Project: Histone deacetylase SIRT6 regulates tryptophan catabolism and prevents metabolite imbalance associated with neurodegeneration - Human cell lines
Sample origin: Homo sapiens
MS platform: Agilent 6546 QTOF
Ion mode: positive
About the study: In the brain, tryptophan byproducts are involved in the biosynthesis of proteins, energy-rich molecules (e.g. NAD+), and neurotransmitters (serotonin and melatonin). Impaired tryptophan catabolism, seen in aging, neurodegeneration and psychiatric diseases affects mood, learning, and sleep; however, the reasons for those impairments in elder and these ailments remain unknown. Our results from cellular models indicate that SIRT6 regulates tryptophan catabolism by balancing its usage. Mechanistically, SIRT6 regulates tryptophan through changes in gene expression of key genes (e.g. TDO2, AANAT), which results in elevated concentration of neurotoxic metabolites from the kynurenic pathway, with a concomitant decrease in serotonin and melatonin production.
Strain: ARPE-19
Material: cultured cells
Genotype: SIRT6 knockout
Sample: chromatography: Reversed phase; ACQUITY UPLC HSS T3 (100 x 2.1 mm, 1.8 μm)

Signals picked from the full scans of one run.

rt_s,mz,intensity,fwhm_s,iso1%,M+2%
883,909.544,3.9e4,129,52,22
883,720.552,3.8e4,68,46,14
883,787.668,3.7e4,5,51,-
883,816.646,3.5e4,5,62,-
883,746.567,3.4e4,44,-,-
883,788.614,3.2e4,5,50,-
883,716.521,3.2e4,89,48,-
883,801.683,2.8e4,5,59,-
883,762.597,2.8e4,5,-,-
883,726.511,2.6e4,94,-,-
883,742.536,2.5e4,99,47,-
883,748.582,2.5e4,5,-,-
883,790.627,2.4e4,5,-,-
883,780.550,2.3e4,8,41,-
883,718.535,2.3e4,93,45,-
883,690.506,2.2e4,93,-,-
883,835.665,2.1e4,31,58,-
883,105.954,2.0e4,180,-,-
883,248.201,1.9e4,4,-,-
883,788.541,1.8e4,174,-,-
884,834.521,3.1e4,83,58,-
884,79.989,2.6e4,321,-,-
884,317.115,2.5e4,8,-,-
884,806.491,2.3e4,79,59,-
884,330.072,2.3e4,80,-,-
884,205.085,2.1e4,6,-,-
886,80.948,6.1e4,113,-,-
886,305.171,1.9e4,5,-,-
889,361.234,2.2e4,5,-,-
889,384.310,1.9e4,5,-,-
890,368.424,2.5e4,20,32,-
890,609.339,1.9e4,5,-,-
892,498.399,2.5e4,9,32,-
893,321.166,1.9e4,5,-,-
894,162.907,3.6e4,124,-,-
894,459.328,2.8e4,10,29,-
894,454.373,1.9e4,10,-,-
895,415.302,4.0e4,10,24,-
897,371.276,3.0e4,10,19,-
899,907.348,4.7e4,13,54,18
899,930.424,3.3e4,13,61,24
899,722.506,3.0e4,66,-,-
902,352.245,2.9e4,6,-,-
902,375.321,2.2e4,5,-,-
903,725.508,5.6e4,88,-,-
903,82.945,2.1e4,101,-,-
904,283.224,4.4e4,6,20,-
904,414.182,2.4e4,4,-,-
905,333.205,2.2e4,9,-,-
905,342.300,2.1e4,33,-,-
907,378.263,1.4e5,10,28,-
907,355.187,7.9e4,10,24,-
907,590.426,2.0e4,6,-,-
907,371.161,1.8e4,10,-,-
909,379.208,1.9e4,6,-,-
910,402.285,3.1e4,6,-,-
912,352.245,2.9e4,6,-,-
912,375.321,2.6e4,6,-,-
912,507.328,1.8e4,6,-,-
913,463.302,2.0e4,6,-,-
914,747.490,2.6e4,110,-,-
917,952.576,2.2e4,8,74,-
917,957.531,2.2e4,8,60,-
917,931.734,2.0e4,140,-,-
919,441.188,1.1e5,5,23,-
919,403.232,9.1e4,5,-,-
919,908.550,3.7e4,9,-,-
919,913.505,3.2e4,9,64,22
919,443.297,2.0e4,14,-,-
920,864.523,4.3e4,8,54,19
920,869.479,3.6e4,8,61,22
923,732.547,3.9e4,13,-,-
923,820.498,3.7e4,8,58,-
923,825.452,3.5e4,8,73,25
923,737.501,2.8e4,13,75,32
923,656.529,2.2e4,8,44,-
924,701.408,7.5e4,80,47,-
924,776.471,3.5e4,9,52,-
925,781.427,3.7e4,9,49,-
925,309.203,3.0e4,5,-,-
927,688.519,9.2e4,13,43,11
927,693.474,7.2e4,11,39,10
927,737.401,3.1e4,8,-,-
927,732.445,2.4e4,8,51,-
927,716.549,1.9e4,14,-,-
928,173.078,4.2e4,170,-,-
928,721.505,3.5e4,81,-,-
929,649.448,1.2e5,13,39,11
929,672.524,3.1e4,13,-,-
929,665.422,2.4e4,11,42,-
929,693.375,2.3e4,8,52,-
929,337.142,1.9e4,6,-,-
930,764.519,2.5e4,88,-,-
932,628.498,4.9e4,13,40,-
933,621.396,3.2e4,13,36,-
933,363.250,2.4e4,9,-,-
934,584.472,7.8e4,14,35,9
934,354.276,2.5e4,6,-,-
935,577.370,5.2e4,13,29,-
937,533.344,5.0e4,13,29,-
